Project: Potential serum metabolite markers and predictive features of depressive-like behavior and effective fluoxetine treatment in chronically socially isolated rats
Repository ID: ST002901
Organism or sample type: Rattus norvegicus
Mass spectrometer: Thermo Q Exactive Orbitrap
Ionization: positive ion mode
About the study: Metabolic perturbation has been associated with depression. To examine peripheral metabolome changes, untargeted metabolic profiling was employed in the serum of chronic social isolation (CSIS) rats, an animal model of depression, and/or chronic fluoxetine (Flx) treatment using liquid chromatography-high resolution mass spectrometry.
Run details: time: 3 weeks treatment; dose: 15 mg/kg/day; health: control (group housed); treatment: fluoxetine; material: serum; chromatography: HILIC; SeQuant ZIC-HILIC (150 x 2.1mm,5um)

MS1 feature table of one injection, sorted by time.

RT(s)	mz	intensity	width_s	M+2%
490	226.0113	8.7e4	27	-
490	157.0056	5.8e4	37	-
494	792.5883	9.9e5	14	-
494	814.5564	8.1e5	10	-
494	822.6342	3.8e5	14	-
497	850.5922	8.1e5	14	-
497	852.6089	6.4e5	10	-
497	824.6505	2.7e5	17	-
501	800.6135	1.0e6	13	-
501	184.0726	4.2e5	17	-
501	103.0537	2.3e5	24	-
501	88.7279	1.9e5	13	-
501	83.0704	7.4e4	57	-
504	791.6295	2.7e5	17	-
504	184.0644	2.2e5	20	-
507	546.2816	1.4e6	26	-
507	772.5458	1.0e6	10	-
507	522.2814	9.7e5	17	-
507	744.5879	8.6e5	13	-
507	168.0900	8.4e5	10	-
507	718.5724	6.9e5	13	-
507	524.2978	3.9e5	20	-
507	86.0607	3.6e5	17	-
507	140.0794	3.4e5	10	-
507	772.6176	2.2e5	13	-
507	93.0687	1.5e5	24	-
511	838.5567	9.4e5	13	-
511	796.5470	7.1e5	16	-
511	104.0998	5.3e5	10	-
511	104.0946	5.0e5	20	-
511	143.1177	3.5e5	16	-
511	83.0684	1.5e5	80	-
511	85.0605	1.3e5	60	-
514	856.5665	1.3e6	16	-
514	790.5565	1.2e6	13	-
514	840.5716	1.1e6	16	-
514	144.1017	1.1e6	10	-
514	85.0283	9.2e5	10	-
514	148.1328	7.8e5	16	-
514	812.5410	6.7e5	13	-
514	205.1203	6.2e5	10	-
514	818.5873	4.9e5	20	-
514	810.5263	1.8e5	16	-
514	139.9877	1.5e5	30	-
517	828.5357	1.3e6	13	-
517	120.0442	1.0e6	13	-
517	854.5515	7.4e5	13	-
517	882.5808	6.4e5	13	-
517	87.0933	3.5e5	20	-
517	140.1251	3.4e5	20	-
517	91.1067	3.4e5	23	-
517	75.0309	2.7e5	13	-
517	884.5953	2.2e5	20	-
517	120.0554	1.5e5	168	-
517	130.5331	1.4e5	26	-
517	862.5420	1.0e5	23	-
520	130.0972	1.4e6	13	-
520	874.5777	1.3e6	16	17
520	116.0703	1.3e6	16	-
520	83.0569	5.5e5	13	-
520	870.5459	4.3e5	16	-
520	872.5621	4.2e5	20	-
520	132.1123	4.0e5	16	-
520	70.0651	2.2e5	20	-
520	898.5748	1.8e5	13	-
520	181.9878	1.1e5	23	-
520	124.0390	1.1e5	30	-
520	890.5684	9.9e4	23	-
524	805.6197	1.5e6	10	-
524	60.0445	1.3e6	62	-
524	372.2369	1.2e6	13	-
524	846.5459	8.7e5	20	25
524	74.0963	4.9e5	40	-
524	146.9800	4.6e5	46	-
524	67.0417	3.6e5	130	-
524	125.0149	2.9e5	26	-
524	207.0566	2.6e5	40	-
524	166.0414	2.1e5	40	-
524	102.1275	1.7e5	16	-
524	122.0962	9.9e4	23	-
524	67.0291	7.9e4	33	-
524	83.0462	6.6e4	33	-
527	69.0697	7.2e5	10	-
527	674.4370	5.9e5	13	-
527	69.0447	3.4e5	13	-
527	229.1541	2.9e5	20	-
527	82.0649	2.7e5	16	-
527	116.1067	1.1e5	30	-
530	173.1281	1.2e6	13	-
530	783.6349	9.9e5	10	-
530	80.0494	8.5e5	20	-
530	86.0992	5.8e5	20	-
530	160.1329	4.9e5	13	-
530	273.0526	4.8e5	13	-
530	197.0004	2.8e5	40	-
530	829.7124	2.4e5	17	-
530	114.0910	1.9e5	36	-
530	184.9851	1.3e5	26	-
530	226.0802	1.2e5	59	-
530	82.0524	7.9e4	26	-
534	759.6348	8.8e5	10	-
534	757.6200	6.7e5	13	-
534	200.1276	4.0e5	17	-
534	83.0686	2.3e5	20	-
534	181.0137	9.7e4	26	-
537	622.4068	8.8e5	13	-
537	123.0551	5.6e5	13	-
537	108.0680	3.6e5	95	-
537	719.5671	3.1e5	13	-
537	174.1275	9.7e4	20	-
540	130.0855	1.4e6	13	-
540	83.0658	1.6e5	56	-
544	248.1488	1.2e6	10	-
544	90.0912	6.5e5	13	-
544	217.0968	6.2e5	20	-
544	184.0643	5.1e5	16	-
544	223.1072	4.5e5	10	-
544	156.0717	2.4e5	20	-
544	342.3361	1.7e5	36	-
544	140.0105	1.5e5	40	-
547	554.3915	1.2e6	10	-
547	83.0576	9.6e5	30	-
547	131.0909	8.1e5	10	-
547	124.9991	2.3e5	26	-
547	98.9840	1.6e5	23	-
547	166.0611	9.9e4	17	-
550	542.3234	1.4e6	17	-
550	508.3390	1.1e6	17	-
550	104.1032	2.4e5	13	-
550	82.0416	9.6e4	30	-
550	83.0729	6.5e4	40	-
554	478.3282	7.6e5	13	-
554	496.3992	5.5e5	13	-
554	103.0864	4.1e5	17	-
554	502.3304	2.4e5	20	-
557	124.0832	1.5e6	17	-
557	102.0548	7.3e5	13	-
557	155.0684	5.9e5	10	-
557	151.0576	5.7e5	10	-
557	124.3340	4.3e5	17	-
557	104.1018	1.2e5	13	-
560	83.0628	1.2e6	52	-
560	86.0962	7.4e5	42	-
560	144.1016	6.0e5	20	-
560	538.4208	5.3e5	17	-
560	480.3081	4.9e5	13	-
560	584.3332	4.4e5	13	-
560	189.1230	3.6e5	10	-
560	141.1020	2.1e5	23	-
563	146.1172	1.3e6	13	-
563	380.2550	1.0e6	29	-
563	204.1226	9.4e5	13	-
563	195.1232	4.3e5	10	-
563	382.2707	4.0e5	23	-
563	88.0755	3.0e5	16	-
563	586.3486	2.9e5	13	-
563	156.1016	2.9e5	10	-
563	445.7729	2.8e5	13	-
563	817.7035	1.7e5	29	-
563	264.2677	1.6e5	26	-
563	194.1172	1.6e5	19	-
563	66.0339	1.6e5	131	-
567	141.1132	1.5e6	13	-
567	120.1017	1.5e6	13	-
567	512.3333	1.5e6	19	-
567	328.1380	4.2e5	23	-
567	88.0391	3.4e5	32	-
567	111.0551	2.8e5	13	-
567	130.1588	2.4e5	29	-
567	814.6844	2.2e5	19	-
567	538.3484	2.1e5	13	-
567	125.0149	1.5e5	29	-
567	102.1275	1.4e5	36	-
567	218.1382	1.2e5	19	-
567	760.5807	1.2e5	19	-
567	124.0392	1.1e5	36	-
570	168.0650	1.1e6	13	-
570	144.0650	5.0e5	16	-
570	221.0915	4.8e5	13	-
570	129.1020	4.0e5	13	-
570	79.0290	3.8e5	429	-
570	88.0503	3.3e5	13	-
570	85.0277	2.0e5	13	-
570	171.1488	2.0e5	82	-
570	558.3167	1.9e5	19	-
570	120.0653	1.1e5	29	-
570	510.3178	1.1e5	13	-
570	546.2811	9.4e4	16	-
573	102.0911	1.0e6	16	-
573	217.1541	4.5e5	10	-
573	142.0859	3.5e5	23	-
573	443.2600	2.9e5	13	-
573	60.0807	2.1e5	13	-
573	97.0282	1.3e5	23	-
573	378.2393	1.2e5	16	-
576	180.0862	1.1e6	16	-
576	213.9823	9.6e5	9	-
576	80.0493	8.9e5	13	-
576	131.0812	8.2e5	16	-
576	576.3279	7.0e5	16	-
576	378.1593	6.7e5	19	-
576	172.9560	6.6e5	16	-
576	758.5663	4.7e5	32	-
576	154.9899	3.5e5	23	-
576	145.0491	3.4e5	19	-
576	552.3281	3.3e5	13	-
576	786.5975	2.5e5	29	-
576	600.3274	2.4e5	9	-
576	357.1057	2.3e5	16	-
576	279.1331	2.3e5	23	-
576	310.1276	2.2e5	29	-
576	127.0387	2.0e5	19	-
576	359.1025	1.8e5	16	-
576	146.0807	1.7e5	32	-
576	783.5692	1.6e5	19	-
576	367.1489	1.2e5	32	-
580	76.0756	1.2e6	22	-
580	64.0158	1.2e6	26	-
580	276.1433	1.1e6	23	-
580	105.0421	5.6e5	29	-
580	277.0885	5.5e5	9	-
580	592.3228	4.6e5	13	-
580	114.0911	3.8e5	19	-
580	180.0995	3.7e5	13	-
580	203.0521	3.5e5	16	-
580	245.1490	3.1e5	29	-
580	133.0607	2.9e5	16	-
580	811.6019	1.4e5	29	-
583	98.0956	1.0e6	16	-
583	104.0704	8.5e5	10	-
583	140.1067	5.6e5	13	-
583	297.1436	1.6e5	23	-
586	158.1280	1.3e6	13	-
586	315.1110	4.4e5	13	-
586	112.1118	4.2e5	13	-
586	102.0661	3.0e5	29	-
586	83.0515	1.6e5	32	-
586	122.0962	1.2e5	39	-
586	84.0442	1.2e5	39	-
589	247.1282	8.9e5	16	-
589	136.0754	3.0e5	19	-
589	70.0649	1.5e5	13	-
592	821.0674	1.6e5	16	-
592	83.0670	1.0e5	36	-
596	144.0937	1.4e6	19	-
596	301.2112	9.9e5	13	-
596	553.0575	8.8e5	16	-
596	144.0916	8.7e5	19	-
596	144.0818	6.2e5	19	-
596	181.0372	4.9e5	22	-
596	874.0701	3.8e5	16	-
596	283.0490	3.5e5	22	-
596	605.0587	3.0e5	19	-
596	90.0605	1.9e5	16	-
596	395.0461	1.6e5	19	-
596	495.0611	1.5e5	13	-
596	877.0643	1.1e5	16	-
599	707.0734	1.2e6	22	-
599	336.0520	1.1e6	22	-
599	721.0532	8.4e5	22	-
599	342.0433	6.4e5	22	-
599	555.0540	4.8e5	16	-
599	88.0634	4.7e5	19	-
599	550.0606	4.3e5	19	-
599	102.0547	3.8e5	19	-
599	875.0686	3.8e5	16	-
599	128.0704	3.7e5	26	-
599	393.0490	3.2e5	19	-
599	232.0430	2.1e5	16	-
602	121.0642	1.2e6	13	-
602	84.0806	1.2e6	22	-
602	118.0772	1.1e6	22	-
602	74.0963	1.0e6	16	-
602	285.0459	9.9e5	22	-
602	118.0979	8.8e5	16	-
602	118.1208	7.5e5	13	-
602	156.0738	6.1e5	19	-
602	287.0430	4.8e5	22	-
602	389.0554	1.9e5	19	-
605	236.1618	1.1e6	13	-
605	275.1957	8.4e5	16	-
605	91.0540	7.4e5	13	-
605	295.1277	3.9e5	22	-
605	166.0855	3.9e5	26	-
605	85.0283	3.7e5	19	-
608	180.0862	1.4e6	13	-
608	83.0517	1.1e5	58	-
612	156.0417	1.2e6	10	-
612	182.9848	1.2e6	19	-
612	160.0360	4.9e5	10	-
612	138.9950	4.7e5	19	-
612	174.1120	4.3e5	10	-
612	197.0003	3.0e5	10	-
615	121.0807	1.4e6	10	-
615	64.0159	5.4e5	32	-
615	68.0495	3.0e5	10	-
615	312.1097	1.8e5	13	-
615	786.5979	1.5e5	20	-
615	80.0494	1.5e5	16	-
618	231.1446	4.8e5	13	-
618	67.0291	6.2e4	56	-
621	456.1854	1.1e6	23	-
621	74.0963	9.6e5	13	-
621	496.3387	8.7e5	29	-
621	144.9818	7.7e5	26	-
621	158.0808	4.7e5	16	-
621	203.1498	3.8e5	16	-
621	148.0965	3.3e5	16	-
621	758.5673	2.5e5	20	-
621	124.0391	2.0e5	10	-
621	522.3552	1.7e5	23	-
621	525.3731	1.6e5	20	-
621	195.1225	1.6e5	23	-
621	216.1226	1.4e5	16	-
621	224.0112	1.4e5	20	-
621	815.6962	1.1e5	23	-
621	782.5656	1.1e5	20	-
621	212.0948	1.1e5	13	-
621	83.0801	5.9e4	10	-
624	245.1490	6.3e5	13	-
624	79.9894	5.2e5	13	-
624	123.0551	4.7e5	16	-
624	280.1385	2.5e5	20	-
624	204.1227	1.3e5	23	-
624	83.0687	9.5e4	49	-
624	521.3421	8.9e4	16	-
624	106.0524	5.1e4	23	-
624	110.0599	4.7e4	26	-
628	125.9376	9.9e5	16	-
628	123.0853	7.7e5	46	-
628	201.9900	4.9e5	10	-
628	86.0599	4.2e5	20	-
628	203.9873	1.9e5	20	-
628	262.1278	1.3e5	16	-
628	146.1173	1.2e5	16	-
628	142.1166	1.1e5	16	-
628	204.1338	6.7e4	20	-
628	256.2992	4.8e4	23	-
628	158.0962	3.9e4	23	-
628	92.1101	3.4e4	17	-
631	74.0964	1.1e6	13	-
631	196.0732	8.1e5	17	-
631	134.0810	6.7e5	13	-
631	194.1173	3.0e5	20	-
631	176.0106	2.9e5	13	-
631	534.2945	2.0e5	20	-
631	189.0521	9.4e4	17	-
631	562.3262	9.3e4	20	-
631	558.2938	6.1e4	17	-
631	132.0555	5.9e4	26	-
634	233.0781	2.1e5	23	-
634	259.0919	2.0e5	13	-
634	191.9821	1.0e5	13	-
634	106.9504	1.0e5	20	-
634	226.0803	9.3e4	33	-
634	168.0385	5.5e4	20	-
634	203.2227	4.4e4	17	-
634	141.1021	3.4e4	17	-
634	121.0646	3.1e4	17	-
634	315.1560	2.8e4	17	-
638	112.8955	1.3e6	20	-
638	280.8178	5.5e5	13	-
638	203.1387	4.5e5	13	-
638	274.8726	3.8e5	17	-
638	212.9557	3.8e5	20	-
638	114.8924	3.7e5	20	-
638	282.8153	3.0e5	13	-
638	448.7401	2.4e5	17	-
638	532.7015	2.1e5	13	-
638	534.6994	1.8e5	13	-
638	450.7378	1.8e5	13	-
638	190.9116	1.7e5	20	-
638	526.7564	1.4e5	17	-
638	364.7790	1.3e5	13	-
638	196.8569	1.3e5	17	-
638	122.9172	1.1e5	13	-
638	296.9167	1.0e5	13	-
638	276.8707	1.0e5	13	-
638	366.7767	9.9e4	13	-
638	618.6605	8.8e4	13	-
638	164.9349	7.8e4	17	-
638	116.8907	6.9e4	17	-
638	352.8154	6.8e4	17	-
638	143.0814	6.4e4	13	-
638	702.6208	6.2e4	13	-
638	198.8542	6.1e4	13	-
638	284.8133	5.5e4	13	-
638	784.5829	5.1e4	23	-
638	360.8318	5.0e4	13	-
638	139.9145	4.9e4	20	-
638	240.0786	2.1e4	17	-
641	294.8425	1.3e6	13	-
641	546.7266	9.9e5	10	-
641	166.9504	6.2e5	17	-
641	304.8620	5.7e5	10	-
641	210.8817	5.6e5	10	-
641	220.9010	3.5e5	13	-
641	136.9400	3.4e5	13	-
641	126.9205	3.4e5	13	-
641	80.9866	2.6e5	17	-
